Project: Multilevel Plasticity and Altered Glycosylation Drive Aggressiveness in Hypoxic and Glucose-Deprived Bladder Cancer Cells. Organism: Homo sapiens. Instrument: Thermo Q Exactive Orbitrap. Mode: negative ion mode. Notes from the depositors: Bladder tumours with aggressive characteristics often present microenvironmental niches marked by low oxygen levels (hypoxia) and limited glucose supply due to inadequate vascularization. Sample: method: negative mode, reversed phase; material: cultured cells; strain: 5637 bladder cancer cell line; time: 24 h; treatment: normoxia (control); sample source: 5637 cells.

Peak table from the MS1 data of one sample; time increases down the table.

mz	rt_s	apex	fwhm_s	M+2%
671.2702	618	2.1e5	4	-
299.2236	618	7.0e4	18	-
159.9386	618	5.4e4	84	-
285.0088	618	5.3e4	64	-
437.2145	618	5.2e4	11	-
807.5525	620	7.1e4	36	-
766.5733	620	6.3e4	163	-
768.5226	620	6.3e4	35	-
747.5213	620	6.2e4	20	-
765.5620	620	5.7e4	42	-
849.5972	620	5.6e4	43	-
83.0239	622	5.7e5	136	-
257.9977	622	3.8e5	50	-
235.9956	622	1.3e5	369	-
348.9749	622	5.2e4	65	-
284.2684	622	4.6e4	120	-
273.0211	623	8.4e4	32	-
365.2267	626	1.7e5	5	-
530.4191	626	1.5e5	5	-
112.9805	626	7.6e4	22	-
248.0158	626	6.7e4	134	-
172.0392	627	6.5e5	42	-
225.0358	627	2.7e5	43	-
174.0362	627	2.1e5	42	-
401.2921	627	1.8e5	5	-
162.9394	627	1.3e5	216	-
127.0253	627	8.6e4	46	-
125.8993	627	7.5e4	24	-
161.0575	628	6.2e4	44	-
241.2177	630	5.2e5	7	-
443.2777	630	6.3e4	97	-
313.2758	631	8.3e4	5	-
395.3905	631	4.8e4	25	-
285.2443	632	1.0e5	9	-
520.3141	632	5.1e4	5	-
142.9232	634	3.4e5	24	-
347.0131	634	7.1e4	11	-
499.9490	634	5.0e4	31	-
362.1945	634	4.7e4	57	-
299.2599	635	1.2e5	7	-
125.8992	636	8.4e4	9	-
285.9928	636	6.8e4	84	-
268.0059	636	5.0e4	28	-
401.2919	638	4.5e5	5	-
391.2634	638	3.4e5	5	-
146.0038	639	6.4e4	38	-
267.2337	640	5.4e5	5	-
551.3309	640	2.4e5	5	-
435.1033	640	9.3e4	8	-
200.0617	640	7.9e4	44	-
355.2654	642	6.8e5	5	-
220.9626	642	2.1e5	20	-
744.5662	642	2.1e5	11	-
156.9804	642	9.7e4	32	-
84.6188	642	5.6e4	5	-
202.9516	642	5.6e4	19	-
167.0013	642	4.5e4	25	-
212.0326	642	4.5e4	39	-
734.5372	643	5.6e5	11	33
200.9546	643	1.5e5	20	-
262.0100	643	6.8e4	50	-
116.9319	643	5.0e4	47	-
116.9234	643	4.6e4	63	-
816.4955	643	4.4e4	5	-
242.1767	644	1.7e5	5	-
169.9283	644	9.6e4	20	-
146.0163	644	7.2e4	16	-
149.0100	644	5.8e4	31	-
311.1698	644	5.6e4	16	-
146.9713	644	4.7e4	7	-
544.4348	646	4.7e5	4	-
339.2010	646	4.9e4	17	-
142.9232	647	4.7e5	13	-
112.9867	647	2.6e5	10	-
125.8992	647	1.1e5	11	-
95.9493	647	7.5e4	13	-
604.3657	648	3.6e5	5	-
112.9981	648	1.9e5	33	-
964.7150	648	1.3e5	8	-
178.8150	648	9.8e4	16	-
112.9805	648	9.5e4	24	-
200.8588	648	7.5e4	8	-
188.0211	648	5.0e4	12	-
224.8036	648	5.0e4	16	-
93.0196	648	4.8e4	59	-
123.0303	650	6.8e5	42	-
351.1300	650	2.4e5	14	-
352.1225	650	8.0e4	12	-
533.3006	650	7.8e4	6	-
191.9844	650	4.7e4	33	-
126.9281	651	3.6e5	29	-
432.0826	651	7.1e4	6	-
179.8833	651	5.9e4	17	-
449.1450	652	4.2e5	12	-
334.1527	652	1.6e5	12	-
239.8223	652	1.3e5	10	-
371.0922	652	1.3e5	10	-
148.9058	652	1.0e5	12	-
113.0173	652	6.8e4	10	-
553.2865	653	6.5e5	8	-
79.9556	653	4.7e5	10	-
266.1363	653	3.9e5	8	-
95.9506	653	2.6e5	10	-
242.1771	653	2.0e5	6	-
266.2654	653	1.6e5	9	-
569.2602	653	1.5e5	6	-
112.9884	653	1.1e5	134	-
165.1046	653	9.8e4	5	-
241.8204	653	9.6e4	13	-
176.8169	653	8.4e4	22	-
389.1873	653	8.0e4	10	-
363.0799	653	7.4e4	8	-
323.1067	653	7.2e4	12	-
243.8995	655	4.4e5	16	-
125.8992	655	1.5e5	10	-
245.8954	655	1.4e5	16	-
221.8007	655	8.2e4	60	-
112.9901	655	7.4e4	52	-
544.3296	656	2.6e5	5	-
366.1005	656	2.2e5	14	-
79.9541	656	1.3e5	8	-
128.9959	656	8.2e4	13	-
112.9521	656	6.0e4	9	-
212.9793	656	5.5e4	50	-
227.9740	657	2.8e5	74	-
299.1493	657	1.0e5	19	-
145.9623	657	5.6e4	9	-
218.9864	657	4.8e4	37	-
162.9132	660	5.9e5	18	-
235.9885	660	4.9e5	42	-
511.4745	660	3.9e5	4	-
301.2393	660	2.8e5	7	-
138.8893	660	2.7e5	26	-
151.0255	660	2.1e5	406	-
194.8556	660	1.7e5	42	-
291.2103	660	1.6e5	5	-
132.0308	660	1.5e5	330	-
196.8529	660	1.2e5	29	-
112.9807	660	1.1e5	22	-
173.8286	660	1.0e5	25	-
627.5338	660	8.1e4	19	-
203.8186	660	7.2e4	62	-
112.9720	660	7.0e4	21	-
98.6151	660	6.6e4	10	-
145.9230	660	6.4e4	16	-
185.0577	660	5.8e4	8	-
123.0020	660	5.5e4	13	-
198.8505	660	5.2e4	31	-
130.9434	660	5.0e4	17	-
144.9640	660	4.5e4	26	-
100.9326	661	5.2e5	44	-
172.0392	661	4.1e5	29	-
132.9226	661	3.4e5	32	-
159.9188	661	2.6e5	31	-
129.9905	661	1.9e5	49	-
153.8679	661	1.7e5	18	-
351.2218	661	1.6e5	5	-
163.9114	661	1.3e5	21	-
340.2115	661	1.3e5	7	-
174.0418	661	9.6e4	272	-
138.8594	661	9.6e4	39	-
230.1402	661	8.6e4	17	-
155.0205	661	7.8e4	42	-
134.0465	661	6.9e4	29	-
307.9947	661	6.8e4	40	-
118.0178	661	6.6e4	14	-
299.1983	661	6.5e4	35	-
157.9544	661	6.3e4	19	-
439.2300	661	6.2e4	7	-
195.0332	661	5.9e4	29	-
161.0575	661	5.4e4	5	-
93.0196	661	4.7e4	25	-
114.9332	663	4.7e5	35	-
159.9751	663	3.6e5	38	-
118.9260	663	3.4e5	34	-
113.9253	663	2.7e5	39	-
156.9804	663	1.7e5	31	-
216.8539	663	1.6e5	19	-
147.0306	663	1.4e5	303	-
145.9914	663	6.7e4	21	-
122.0351	663	5.5e4	14	-
146.9710	663	5.3e4	14	-
150.0415	663	4.7e4	21	-
191.9887	664	2.0e5	299	-
112.9887	664	1.3e5	48	-
262.0101	664	7.7e4	35	-
308.1593	664	5.4e4	32	-
170.9964	664	4.9e4	32	-
598.5184	665	6.1e4	16	-
116.9305	667	1.4e5	9	-
151.0064	667	7.1e4	58	-
116.9330	667	7.0e4	30	-
212.9109	667	5.0e4	26	-
280.9839	667	4.8e4	10	-
201.9060	668	9.0e4	40	-
116.9232	668	7.1e4	38	-
128.9957	668	6.9e4	5	-
134.8984	669	1.7e5	25	-
125.8993	669	1.6e5	19	-
169.9283	669	1.6e5	45	-
